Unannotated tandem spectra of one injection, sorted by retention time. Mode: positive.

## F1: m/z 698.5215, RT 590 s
681.1887:21.0%|680.2225:21.6%|678.1313:12.9%|651.2448:42.1%|650.2312:100.0%|649.2535:21.3%|648.1960:30.9%|607.2226:21.8%|606.2054:54.8%|589.1763:18.2%|577.1807:20.0%|528.3990:16.7%|452.1284:28.8%|420.2187:15.2%|419.1909:52.9%|404.2277:12.5%|403.1618:13.4%|402.1777:93.5%|401.1977:21.6%|400.1678:21.2%|269.0912:18.3%|268.1334:16.8%

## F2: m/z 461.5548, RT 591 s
445.1916:7.8%|307.1063:7.0%|306.0780:12.0%|305.0921:100.0%|304.1346:6.1%|256.1495:4.5%|255.1299:35.6%

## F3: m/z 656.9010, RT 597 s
640.1949:10.0%|638.1968:26.5%|600.2253:10.3%|414.1196:17.1%|379.1565:12.3%|378.1767:26.8%|377.1303:100.0%|360.1890:16.7%|359.1784:50.3%|349.1606:11.5%|341.1638:20.0%|332.1465:18.3%|331.1642:84.0%|319.1661:10.1%|314.1229:11.7%|313.1647:24.8%|299.1001:9.5%|280.0775:10.7%|275.2152:13.0%|261.1622:11.7%|259.1279:17.1%|245.1549:11.9%

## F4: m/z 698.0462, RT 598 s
681.2238:15.9%|680.2369:47.2%|679.1971:12.0%|678.2878:27.2%|651.2068:19.4%|650.2171:49.0%|649.1860:20.4%|648.1743:57.3%|647.1890:11.9%|607.2510:9.3%|589.2484:10.7%|577.2214:18.2%|423.1751:11.9%|419.2311:28.5%|417.1360:11.1%|403.2077:29.6%|402.1680:100.0%|401.1480:18.3%|400.1467:35.8%|305.0977:10.6%|268.1351:13.1%|267.0938:20.3%

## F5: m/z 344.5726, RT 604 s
328.1151:8.0%|327.1839:16.2%|326.2206:9.9%|325.1784:20.3%|315.1026:7.5%|301.3530:22.1%|300.2812:87.5%|299.2092:10.0%|297.1573:11.5%|282.2668:14.6%|241.2992:6.5%|240.1727:29.8%|230.1441:13.7%|227.1467:6.8%|217.0034:8.4%|203.9595:8.0%|163.1107:9.4%|159.1645:6.8%|145.1407:6.5%|120.1273:100.0%|117.0445:7.5%|102.1177:83.3%

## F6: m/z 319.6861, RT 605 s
303.9539:23.0%|303.1467:25.2%|302.2475:18.4%|301.1241:100.0%|300.2038:55.5%|291.1215:15.0%|283.1780:15.9%|282.1716:17.6%|276.9885:37.5%|275.1372:17.1%|264.1111:45.3%|261.0699:33.6%|259.8655:23.7%|259.0844:20.2%|249.1256:30.5%|219.1078:28.8%|205.0532:21.7%|197.1782:18.0%|189.0246:30.4%|187.9592:19.8%|185.0214:17.3%|136.8971:20.4%

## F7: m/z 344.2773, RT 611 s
342.3610:10.5%|326.2162:6.1%|325.1828:7.6%|324.1868:4.1%|307.1600:7.8%|300.2059:3.9%|297.2849:3.3%|269.1581:5.5%|240.2296:7.0%|229.1642:4.7%|215.1019:4.9%|203.2123:5.4%|202.2006:18.0%|187.1767:10.2%|186.2252:100.0%|185.1806:5.4%|184.1773:32.0%|163.0552:4.0%|120.1264:3.3%

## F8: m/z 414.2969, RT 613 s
397.2336:18.9%|396.2503:35.8%|395.2665:55.5%|394.2952:100.0%|382.1563:6.2%|379.2502:5.9%|377.2242:6.5%|376.3737:5.1%|369.1227:6.3%|367.1421:9.1%|361.1277:5.5%|355.2028:10.2%|354.1923:6.9%|351.0184:5.7%|337.0100:8.1%|335.0518:5.4%|295.1636:9.9%|287.1119:5.0%|286.0605:9.1%|263.0638:5.5%|181.0832:5.6%|135.1206:15.7%

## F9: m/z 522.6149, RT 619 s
505.2953:19.9%|504.2963:88.8%|185.0543:9.8%|184.0743:100.0%

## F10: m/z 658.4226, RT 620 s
641.3701:48.0%|640.3690:56.2%|639.3030:41.9%|638.3773:24.8%|622.2564:11.6%|600.1221:17.4%|415.1059:34.2%|414.1477:95.5%|380.2281:35.1%|379.1936:100.0%|377.1777:34.0%|361.1968:42.0%|351.1470:27.6%|342.1802:12.6%|331.1898:22.6%|321.0444:13.2%|315.1581:33.6%|280.0881:12.2%|275.0961:30.1%|261.0817:12.1%|245.0988:16.9%|208.1129:13.9%

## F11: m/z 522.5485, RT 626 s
506.3484:7.9%|505.2785:26.5%|504.3040:100.0%|503.2252:5.3%|502.3519:3.7%|485.3898:3.4%|482.1361:5.4%|459.8147:3.3%|459.1838:3.6%|441.1539:10.8%|440.1064:3.6%|439.1022:11.3%|397.1690:3.9%|315.2001:4.7%|185.0344:4.4%|184.0629:46.2%

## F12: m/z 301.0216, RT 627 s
283.2401:7.2%|282.2415:15.1%|281.2068:100.0%|271.2280:12.9%|270.3141:7.5%|264.2153:5.8%|263.1050:5.1%|255.1115:15.0%|245.0332:29.0%|241.1478:4.2%|207.1784:4.8%|171.0212:7.1%|167.8656:3.7%|135.0098:4.6%|129.0537:3.1%

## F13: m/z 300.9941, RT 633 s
298.9047:25.9%|283.1011:26.0%|282.1863:46.7%|281.1993:100.0%|277.0562:36.6%|270.2586:19.4%|265.2751:26.8%|264.2150:14.4%|263.1848:22.5%|255.1846:41.3%|244.9551:59.2%|240.0891:44.6%|239.0281:17.6%|238.8088:17.2%|225.0651:22.9%|223.1784:17.8%|199.1054:26.8%|177.0841:15.8%|157.1154:15.2%|149.1146:16.2%|122.0532:13.8%|113.0991:29.4%

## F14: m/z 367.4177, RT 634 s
349.1747:40.4%|322.2272:19.9%|321.2060:76.8%|307.1967:22.0%|285.1358:10.6%|279.2189:12.0%|271.1470:11.3%|267.1953:11.7%|253.1561:18.6%|251.2120:17.1%|243.1093:12.5%|241.1495:10.2%|239.1760:17.0%|229.1433:60.3%|228.1956:36.3%|227.1797:100.0%|225.1698:30.6%|215.1636:10.9%|213.1087:11.1%|187.1011:24.5%|171.1039:10.8%|157.1165:12.4%

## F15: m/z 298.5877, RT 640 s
281.0842:63.0%|280.1141:56.8%|279.1245:83.4%|278.2234:100.0%|269.2983:27.6%|268.2178:98.3%|257.1156:16.6%|254.1779:20.4%|251.2721:23.7%|246.1777:12.9%|239.1111:4.0%|189.1135:5.7%|149.1469:36.0%|123.0842:25.3%

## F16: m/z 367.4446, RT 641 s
350.1350:25.8%|349.1885:100.0%|348.2452:19.6%|331.3082:13.4%|324.2597:20.5%|322.2538:15.6%|321.2010:88.4%|311.2001:20.0%|307.2156:31.4%|279.1293:16.7%|271.1053:19.9%|267.0901:13.4%|255.2125:15.1%|253.1431:23.8%|241.1138:21.9%|229.1582:37.0%|228.1255:14.1%|227.1568:59.3%|225.0856:19.4%|215.1459:26.6%|187.1596:14.9%|145.1780:13.9%

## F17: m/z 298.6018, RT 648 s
280.9902:3.7%|280.2993:6.8%|280.1031:8.8%|279.1649:100.0%|278.0642:6.6%|267.0531:14.9%|261.2124:6.8%|243.2153:8.2%|241.1179:6.9%|239.0532:4.8%|211.1467:6.6%|197.2088:5.0%|184.0607:7.6%|183.0488:17.5%|167.1155:5.4%|163.1323:11.7%|125.1146:6.2%

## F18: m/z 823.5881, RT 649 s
821.3888:51.0%|820.4724:28.7%|806.3749:30.3%|805.3433:93.7%|804.4186:100.0%|803.9902:39.6%|803.3601:80.9%|776.3328:26.0%|769.2922:21.2%|759.2640:24.7%|752.2513:56.4%|751.2696:26.4%|741.3433:21.1%|739.3074:20.5%|703.4044:25.6%|695.3161:39.0%|624.1841:21.1%|623.2367:91.2%|569.1853:32.3%|503.1784:32.7%|477.2101:23.1%|423.1284:46.2%

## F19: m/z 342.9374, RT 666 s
325.1675:100.0%|324.1684:20.0%|323.1935:63.3%|308.1195:17.3%|307.1832:71.9%|273.1544:21.6%|269.1760:64.1%|267.1293:29.3%|259.1453:16.9%|255.1472:27.1%|251.1507:29.3%|241.1928:17.4%|240.2173:34.0%|237.1405:19.1%|231.1107:17.5%|229.1719:40.3%|227.1385:58.2%|215.0845:61.4%|203.0907:20.2%|187.1442:42.5%|173.1535:23.7%|159.0743:27.4%

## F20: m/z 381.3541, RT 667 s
379.2018:4.9%|364.2704:100.0%|363.2200:32.0%|362.2265:30.8%|361.2111:21.9%|335.1862:9.7%|334.2604:14.3%|333.3802:5.4%|318.3231:6.8%|316.2083:5.2%|310.1949:7.7%|305.1961:4.3%|295.1969:9.3%|293.1270:7.3%|266.0787:5.4%|255.1835:4.2%|239.1212:5.2%|227.1202:9.9%|214.9746:5.9%|197.0822:5.9%|165.2092:4.1%|126.0952:4.4%

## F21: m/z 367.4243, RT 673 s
350.2196:16.1%|349.2018:87.3%|331.2341:16.9%|322.2559:23.2%|321.2346:100.0%|311.1800:17.8%|307.2208:24.9%|269.1819:24.8%|268.1973:45.5%|267.2057:38.5%|255.2210:15.9%|253.1534:16.0%|243.1631:11.5%|227.1697:25.3%|225.1666:16.6%|215.1835:37.4%|213.1084:28.7%|211.1262:11.4%|201.1753:12.4%|199.1505:11.5%|173.1476:11.9%|159.1768:11.2%

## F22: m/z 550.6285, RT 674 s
533.2222:9.8%|532.3405:3.0%|504.3709:4.0%|448.3583:4.2%|294.0843:11.8%|238.0905:8.0%|237.0721:10.7%|236.0600:100.0%

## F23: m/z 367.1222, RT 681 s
349.2050:56.6%|347.1614:50.0%|321.1782:100.0%|319.1808:23.5%|311.2313:16.9%|307.2174:19.6%|305.2448:38.3%|271.1595:25.9%|268.2171:26.6%|267.2736:16.6%|267.0686:24.8%|266.2643:34.8%|253.1581:18.8%|251.1425:16.7%|229.1508:23.4%|228.1400:25.7%|227.1350:53.0%|225.1814:29.8%|215.1620:25.1%|213.2205:15.1%|211.1261:19.7%|185.1759:21.9%

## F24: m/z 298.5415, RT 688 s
296.9281:15.4%|282.2273:19.9%|281.1395:17.6%|280.1104:22.6%|279.2356:100.0%|277.1786:24.7%|270.9902:18.8%|261.2250:27.0%|251.1285:16.5%|241.1389:44.8%|239.1178:15.4%|235.1090:36.8%|232.7722:21.6%|229.9905:16.7%|227.0077:58.3%|213.0417:30.2%|209.0531:16.5%|199.0343:26.0%|197.1266:17.4%|188.7725:15.8%|168.9278:26.5%|150.1128:30.2%

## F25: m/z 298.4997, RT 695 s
281.1393:49.8%|280.1715:24.5%|279.0797:100.0%|270.1493:24.2%|269.2406:22.7%|267.0219:31.4%|255.0386:12.6%|253.0843:24.4%|251.2745:31.2%|244.0839:12.7%|241.2718:47.9%|239.1875:18.8%|238.9282:18.1%|234.9275:18.0%|227.1469:38.0%|225.2092:25.1%|221.1463:10.2%|201.1545:21.5%|183.1461:25.7%|179.1153:36.0%|165.1157:20.0%|135.1105:11.9%

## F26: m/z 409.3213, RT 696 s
392.3096:25.6%|391.2681:32.8%|322.1603:9.9%|321.2017:33.1%|310.2547:9.7%|309.1465:42.3%|307.1440:14.3%|303.1473:9.3%|295.1655:17.7%|291.0652:7.2%|268.1530:15.3%|267.1567:100.0%|265.1347:15.5%|263.1415:12.7%|251.1485:16.2%|227.1406:6.9%|225.1042:8.9%|223.1165:8.1%|214.1109:8.2%|213.1113:31.0%|211.0780:9.6%|195.0471:11.3%

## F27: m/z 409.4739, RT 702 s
393.2097:9.6%|392.3466:100.0%|391.2788:44.1%|390.2893:16.3%|381.1326:5.8%|379.1727:5.9%|378.1599:29.1%|374.3299:10.5%|373.3458:7.7%|336.0477:7.2%|335.1277:38.4%|334.1268:45.8%|321.2075:9.0%|309.1575:16.5%|307.1935:6.8%|295.1361:7.2%|282.2469:19.8%|268.1035:12.8%|267.1358:42.9%|243.0384:7.9%|213.0936:12.3%|209.1303:7.9%

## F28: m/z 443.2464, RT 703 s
426.1993:19.3%|425.2559:72.9%|424.2553:29.5%|423.3311:37.9%|409.2461:13.9%|407.2794:28.1%|406.2643:8.5%|405.3120:7.2%|405.0758:7.3%|397.2617:27.6%|396.1371:9.0%|395.2143:18.3%|394.1780:6.7%|380.3527:7.2%|379.3196:13.1%|325.2404:9.0%|311.3363:100.0%|301.1486:21.7%|267.2396:8.3%|261.0834:30.6%|255.2139:7.0%|143.1290:6.9%

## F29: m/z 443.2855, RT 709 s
426.3259:31.8%|425.3286:100.0%|424.3486:44.1%|423.2242:49.3%|409.1746:51.4%|408.2918:18.5%|407.2091:30.6%|406.3214:14.8%|399.0826:19.8%|397.2454:13.8%|395.1713:18.3%|387.2639:21.7%|379.0809:18.8%|337.2003:14.1%|325.3659:18.2%|314.8665:12.5%|311.2588:75.2%|301.1385:16.6%|283.1871:14.6%|261.0573:19.2%|217.1658:13.6%|213.1056:13.6%

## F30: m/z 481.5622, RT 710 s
476.9830:4.1%|466.3902:6.7%|465.3136:100.0%|464.3900:6.3%|464.2410:22.0%|463.2842:29.2%|462.2922:16.3%|437.1416:4.9%|435.2888:3.9%|423.0717:4.6%|422.2166:5.9%|383.2267:6.8%|372.1723:33.4%|371.2221:9.1%|357.1856:4.8%|356.1856:13.7%|355.1888:94.5%|354.1557:6.8%|283.1287:67.8%|240.1097:6.4%|201.1471:3.9%|177.0302:7.5%

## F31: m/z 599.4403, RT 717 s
583.4618:45.8%|582.4877:100.0%|581.1636:86.8%|580.4651:42.7%|580.2286:88.3%|563.2592:24.3%|562.5603:24.4%|555.2141:79.9%|553.3642:21.7%|550.2694:29.1%|546.4872:25.1%|537.2266:29.8%|507.2812:24.9%|506.2719:64.2%|489.2957:20.5%|479.1968:24.8%|473.0195:43.3%|472.0356:21.1%|471.0703:35.8%|415.1710:25.7%|319.1829:29.7%|287.0228:24.7%

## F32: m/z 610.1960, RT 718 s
593.3607:55.2%|592.3978:100.0%|591.2707:76.0%|590.5458:23.5%|590.2504:58.3%|581.2982:14.6%|580.3187:34.7%|579.2982:17.4%|578.4175:34.4%|573.4309:22.9%|564.5028:26.9%|550.4044:16.6%|547.4076:13.8%|545.2175:16.3%|520.2593:16.3%|467.3567:16.6%|451.2790:13.2%|409.1611:13.2%|393.1089:18.6%|377.2676:17.3%|353.1617:14.2%|270.9767:13.2%

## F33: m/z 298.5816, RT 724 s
282.2714:40.4%|281.0578:25.8%|280.3338:25.0%|279.1950:100.0%|278.1337:78.3%|272.1468:37.5%|270.2486:20.8%|254.2130:29.0%|253.0962:38.5%|241.1465:29.2%|239.2590:18.3%|238.1160:81.7%|237.1155:16.4%|229.2399:24.4%|228.1773:26.2%|227.0528:15.2%|215.2095:16.7%|180.9912:16.8%|152.0774:60.5%|143.1153:39.7%|135.0218:15.0%|106.9585:19.3%

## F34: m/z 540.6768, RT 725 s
524.3247:39.5%|523.2339:33.5%|522.3862:20.8%|521.2712:22.2%|496.1972:14.5%|495.2614:20.6%|469.3481:13.3%|430.1353:13.1%|409.2745:94.7%|391.3565:21.6%|391.2184:100.0%|327.1312:26.7%|325.2754:18.8%|300.1783:15.3%|264.1156:32.8%|261.1725:76.1%|251.1290:16.2%|248.1001:20.8%|247.8580:15.3%|224.1168:26.9%|208.0562:14.3%|179.0891:13.2%

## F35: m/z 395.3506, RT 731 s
378.3038:25.2%|377.3005:90.5%|375.2903:16.5%|337.2494:6.9%|335.1974:11.4%|325.2371:22.4%|312.2141:21.2%|311.2165:100.0%|308.2238:7.3%|307.2261:15.5%|297.1884:8.5%|294.1816:12.3%|293.1784:38.4%|283.1694:8.2%|271.1832:10.5%|269.1821:37.5%|267.1768:6.4%|253.1246:9.9%|252.1431:6.7%|251.1945:31.7%|211.1227:6.4%|185.1153:5.9%

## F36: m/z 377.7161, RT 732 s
359.1262:8.8%|307.2270:13.1%|293.1758:15.3%|254.1601:8.0%|253.1949:42.4%|251.1371:33.1%|225.2146:9.6%|223.1022:11.0%|211.1075:19.4%|208.9942:10.8%|199.1690:12.0%|197.1210:38.4%|195.1458:9.4%|185.1036:14.3%|183.1661:14.3%|172.1032:14.7%|171.1012:92.5%|160.1740:8.3%|159.0631:100.0%|157.0905:67.2%|149.1637:9.4%|142.0591:14.1%

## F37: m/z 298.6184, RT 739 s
288.0274:57.8%|282.2716:35.1%|281.1473:62.9%|279.3002:50.8%|279.1166:37.8%|274.8613:41.5%|268.2719:48.0%|267.1469:49.4%|261.0437:100.0%|254.1153:24.1%|251.8970:29.3%|240.9717:66.1%|238.0293:47.2%|223.0685:46.1%|215.1351:44.7%|213.1496:48.8%|202.8969:60.4%|199.1835:65.3%|172.1156:42.8%|167.0838:28.3%|117.9368:36.6%|116.0530:61.2%

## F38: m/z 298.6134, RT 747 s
296.8965:15.2%|280.1154:19.1%|279.2034:100.0%|268.2404:39.3%|267.2090:11.3%|265.2389:41.2%|242.0219:37.1%|241.1780:22.2%|239.1465:19.7%|237.1157:22.6%|229.2095:21.6%|227.0846:21.5%|224.0529:36.1%|219.9906:22.4%|211.0825:10.6%|201.0016:31.4%|199.1158:17.2%|196.9905:19.5%|174.8604:15.1%|166.9700:21.3%|141.0219:29.3%|138.1156:28.7%

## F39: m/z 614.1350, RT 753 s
597.3775:6.8%|596.3496:12.1%|594.3993:3.9%|576.4430:7.3%|431.2245:5.0%|430.2223:4.2%|335.1042:17.2%|334.1019:100.0%|333.1004:3.4%|332.1345:14.5%|330.1087:3.5%|181.9297:3.3%

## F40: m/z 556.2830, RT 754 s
540.2853:32.4%|539.3968:100.0%|538.5396:26.4%|538.3231:83.6%|537.3040:55.1%|536.4130:23.1%|521.3694:16.8%|514.4084:33.0%|514.2123:44.1%|511.1628:33.6%|510.3475:15.6%|482.3038:19.5%|455.2312:18.8%|441.2371:12.9%|396.9283:16.1%|347.2207:20.7%|314.2409:13.2%|313.0958:11.8%|304.1468:12.4%|300.1808:19.4%|294.2394:16.0%|283.2523:24.8%

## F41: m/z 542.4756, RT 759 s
524.2052:21.7%|512.2842:11.4%|510.3831:12.8%|492.2600:11.5%|280.0841:14.5%|264.1533:15.8%|263.2128:100.0%|262.1349:10.9%|261.1776:17.2%|249.0302:11.2%|248.0056:84.1%|246.1126:19.5%|245.1962:37.5%|230.0289:18.4%|224.1140:10.3%|220.0764:9.8%|208.0576:41.5%|178.0597:37.5%|175.1540:16.5%|163.0882:8.6%|162.0167:7.9%|161.0289:65.7%

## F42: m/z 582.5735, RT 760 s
566.3571:5.6%|565.1539:8.7%|564.4058:7.3%|564.0874:11.0%|563.3248:9.4%|554.3031:7.1%|550.3270:6.6%|535.0798:5.4%|522.3327:8.9%|375.2134:5.6%|313.9907:6.2%|303.0211:29.4%|302.0418:100.0%|284.1078:11.2%|274.1130:11.1%|270.9598:15.2%|255.0171:14.4%|242.9694:6.2%|227.9476:28.3%|226.9818:14.7%|217.0219:5.5%|213.9501:48.5%

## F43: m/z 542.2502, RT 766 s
525.3124:11.1%|524.3422:19.6%|523.4545:10.6%|523.2860:22.8%|522.3568:15.9%|482.3562:11.5%|282.1245:14.6%|280.0703:11.2%|264.1006:21.0%|263.2236:43.2%|262.1738:34.9%|261.1694:100.0%|248.0261:78.3%|246.1055:16.9%|245.2334:30.6%|243.2102:33.9%|208.1226:27.2%|202.0174:13.3%|187.0910:12.4%|179.0621:22.2%|178.0322:20.4%|161.0108:47.3%

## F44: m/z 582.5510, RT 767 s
566.4122:100.0%|565.9416:9.4%|565.4462:26.4%|564.4466:58.6%|564.0308:23.0%|563.3831:32.6%|548.5188:29.9%|546.6354:15.0%|537.4014:16.6%|530.4008:9.5%|522.4951:9.5%|521.2523:10.9%|511.4282:8.0%|501.4337:8.6%|495.2243:9.5%|383.2552:9.9%|312.2490:8.5%|311.3780:9.7%|308.2940:17.8%|305.1944:8.6%|302.1138:37.7%|245.0747:8.9%

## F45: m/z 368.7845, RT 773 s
351.3011:97.3%|351.0345:45.3%|350.1934:52.0%|345.3077:36.3%|327.1859:70.8%|326.1384:100.0%|325.1467:44.0%|324.2046:81.5%|323.1769:70.6%|321.2645:63.5%|309.1547:51.7%|297.2094:57.3%|290.0846:53.8%|287.3321:44.3%|282.3354:64.7%|273.2358:34.8%|255.1086:51.6%|241.1083:44.5%|231.0530:47.1%|216.1376:80.1%|173.1154:47.6%|163.1471:78.4%

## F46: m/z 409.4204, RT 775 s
392.2746:15.0%|391.2332:100.0%|389.2632:13.5%|373.2419:11.3%|365.2420:45.7%|351.2159:16.6%|321.1940:18.0%|307.1751:22.5%|285.1509:63.8%|284.1703:92.0%|283.1954:23.7%|268.1945:11.2%|267.1811:62.8%|266.2063:9.9%|265.1342:20.0%|249.1261:18.8%|239.1184:13.0%|237.1411:10.5%|227.1378:20.2%|225.1140:10.4%|223.0880:20.8%|209.1127:11.6%

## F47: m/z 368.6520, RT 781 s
350.9877:17.5%|350.2568:21.3%|349.4307:14.1%|349.1577:76.9%|346.4023:15.2%|331.2769:17.0%|327.1302:20.2%|324.3366:100.0%|322.9911:20.7%|322.3806:18.6%|321.2645:40.7%|311.0233:20.1%|299.0219:17.9%|297.1993:14.2%|281.2267:36.3%|269.3223:22.4%|237.1487:14.1%|228.1323:25.0%|225.1991:15.5%|201.1603:17.1%|173.1155:19.8%|105.1078:15.5%

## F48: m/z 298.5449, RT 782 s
280.2388:15.4%|279.2043:100.0%|276.1466:8.8%|268.3036:7.5%|265.0331:18.3%|262.0919:20.9%|261.2958:33.3%|255.9511:10.3%|253.1048:12.3%|241.1589:35.5%|227.1424:29.5%|213.2230:31.4%|201.2094:8.3%|199.1800:8.5%|186.0930:15.8%|185.0215:8.2%|170.9041:12.0%|157.1817:15.1%|155.1133:13.1%|153.1785:9.9%|120.9593:16.5%|100.0470:12.9%

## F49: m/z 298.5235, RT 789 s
282.9282:32.6%|282.2934:40.3%|279.7736:17.3%|279.1854:18.5%|268.1157:18.8%|265.1474:15.9%|263.2404:16.0%|257.0526:15.2%|256.2117:100.0%|251.2720:12.9%|250.0217:11.0%|238.0530:12.1%|237.1469:23.9%|221.0843:34.2%|216.9571:11.3%|201.0838:12.2%|199.0839:18.4%|183.0109:15.7%|173.0220:16.7%|171.2060:18.9%|120.0154:16.3%|100.1057:54.2%

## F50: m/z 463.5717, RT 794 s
447.2622:9.6%|446.2696:4.4%|445.3585:4.8%|445.1710:24.3%|444.3282:8.0%|430.1509:4.0%|417.1650:3.6%|404.1658:4.6%|403.3394:3.6%|357.1515:5.4%|356.1881:16.1%|355.1829:100.0%|203.0535:3.3%

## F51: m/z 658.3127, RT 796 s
641.3665:14.8%|640.3530:18.4%|640.0919:12.7%|639.3438:14.4%|638.3966:24.8%|634.4017:8.1%|622.4851:7.4%|621.3444:12.1%|599.1994:7.9%|597.4327:8.6%|575.0546:7.4%|574.0764:8.8%|572.2777:9.2%|569.2892:8.1%|560.5012:7.2%|459.2380:9.4%|379.3333:13.4%|378.2328:7.6%|377.2183:10.2%|376.2134:26.0%|375.1736:100.0%|302.0463:6.4%

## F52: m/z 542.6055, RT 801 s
524.2698:7.2%|511.3089:7.7%|510.3429:9.0%|264.0874:10.3%|263.2303:100.0%|249.0543:16.6%|248.0379:98.4%|246.0883:13.2%|245.1910:24.5%|231.0741:7.7%|230.0172:7.0%|220.0474:6.9%|208.0465:16.2%|206.0183:7.5%|203.0466:10.9%|202.0641:7.0%|179.0919:8.3%|178.0949:41.5%|175.1553:9.0%|163.1324:8.4%|162.0621:11.5%|161.0688:72.1%

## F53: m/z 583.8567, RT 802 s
567.2115:6.6%|566.3497:8.5%|565.1907:44.2%|564.2500:85.2%|536.3053:4.0%|535.2745:16.8%|534.2649:70.7%|533.2690:46.3%|532.9260:3.9%|532.1644:8.3%|492.1972:8.2%|491.2620:51.3%|490.2687:100.0%|461.1826:4.8%|302.0852:21.3%|270.9509:9.1%|270.0513:8.2%|228.0520:10.7%|227.0543:4.5%|226.0877:6.0%|223.9281:3.8%|214.0428:5.5%

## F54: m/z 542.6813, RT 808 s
525.2996:8.2%|524.3134:13.0%|513.3100:7.3%|511.2834:12.6%|506.3224:8.8%|472.3250:7.3%|280.1048:7.5%|264.1616:15.9%|263.2458:75.8%|250.0279:18.3%|248.0199:100.0%|247.2289:7.6%|246.1224:7.4%|245.1620:18.5%|230.0503:19.6%|220.0871:15.1%|208.0475:18.7%|203.0988:7.5%|202.0883:21.1%|179.1447:16.4%|178.0670:38.9%|161.0457:65.4%

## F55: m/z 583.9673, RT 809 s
567.3965:43.6%|566.4291:100.0%|565.5131:21.7%|565.2317:14.0%|564.5446:22.1%|549.4136:6.3%|548.3497:6.5%|546.5505:4.4%|546.2496:4.6%|537.3679:9.3%|534.2217:9.6%|523.3376:8.7%|510.3535:4.6%|491.1967:6.7%|490.2352:12.6%|439.3826:6.5%|371.1924:8.2%|311.3060:4.4%|302.1096:6.1%|300.2417:6.4%|284.1861:4.4%|255.0816:4.7%

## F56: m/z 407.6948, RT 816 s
390.2338:24.3%|389.2330:100.0%|372.2872:13.7%|371.2763:28.4%|337.1923:9.9%|325.1034:20.7%|319.2020:24.3%|305.1589:12.3%|301.1544:9.7%|293.1613:11.9%|281.0620:12.3%|265.1390:23.2%|263.0973:16.2%|253.1361:15.1%|247.1483:19.7%|239.1270:21.1%|229.1582:10.7%|225.0779:29.2%|211.1074:9.6%|203.2005:11.3%|199.0558:18.0%|173.0818:18.8%

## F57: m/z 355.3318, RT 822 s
338.2061:23.3%|337.2347:84.9%|319.2469:27.8%|310.2887:22.0%|309.2166:100.0%|295.2183:26.2%|269.1570:18.0%|267.1430:31.8%|259.1701:33.3%|257.1689:38.1%|256.2117:66.8%|255.1699:95.3%|241.1284:38.2%|239.1523:30.4%|231.1190:37.3%|227.1476:22.0%|225.2033:18.6%|215.1661:50.7%|213.1069:59.0%|187.1670:29.5%|185.1206:25.3%|171.1656:19.9%

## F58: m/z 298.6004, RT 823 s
281.9906:60.4%|281.2078:70.6%|279.9417:64.5%|279.1821:44.1%|268.2850:90.4%|255.0842:37.4%|253.1869:100.0%|243.0531:44.1%|241.0994:92.8%|237.2094:32.8%|234.8656:57.1%|231.1468:47.9%|227.0844:35.7%|225.1109:42.2%|213.1063:75.7%|201.1157:43.6%|199.9914:71.1%|187.1086:37.8%|177.1469:49.2%|169.1157:66.9%|159.0533:60.4%|109.0577:72.9%

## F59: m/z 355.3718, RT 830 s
338.2791:22.6%|337.2065:59.5%|336.2052:26.9%|319.1477:32.2%|309.2366:100.0%|299.2107:26.4%|295.1235:44.9%|270.1812:21.0%|269.1376:38.6%|257.1537:33.3%|256.1643:49.6%|255.1087:21.4%|241.1865:33.2%|231.0621:25.7%|229.1159:28.0%|227.1810:54.1%|225.0652:22.8%|187.1248:35.9%|185.1054:30.9%|171.1121:36.2%|157.1022:25.8%|121.1604:28.7%

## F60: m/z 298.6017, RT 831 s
281.2354:73.2%|280.2112:28.4%|279.1177:36.3%|278.0539:24.0%|270.2408:42.5%|256.2788:71.5%|253.9909:23.9%|252.9906:68.8%|251.1784:36.6%|241.2263:57.6%|237.1159:26.2%|227.0319:54.7%|215.1777:41.9%|213.1465:29.1%|198.1967:33.0%|187.1734:97.9%|170.8968:83.3%|160.9903:62.7%|151.1241:50.7%|136.8970:43.2%|129.0224:100.0%|125.0534:30.4%

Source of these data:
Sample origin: Fungi
Instrument: amaZon X
Preparation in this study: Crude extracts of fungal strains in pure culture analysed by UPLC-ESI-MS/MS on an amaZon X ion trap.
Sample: material: crude extract of pure fungal culture; method: UPLC-ESI-MS/MS, amaZon X; setting: root endosphere isolate
Data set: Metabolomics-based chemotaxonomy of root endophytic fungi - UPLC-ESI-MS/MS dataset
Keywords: Endophytes, Fungi
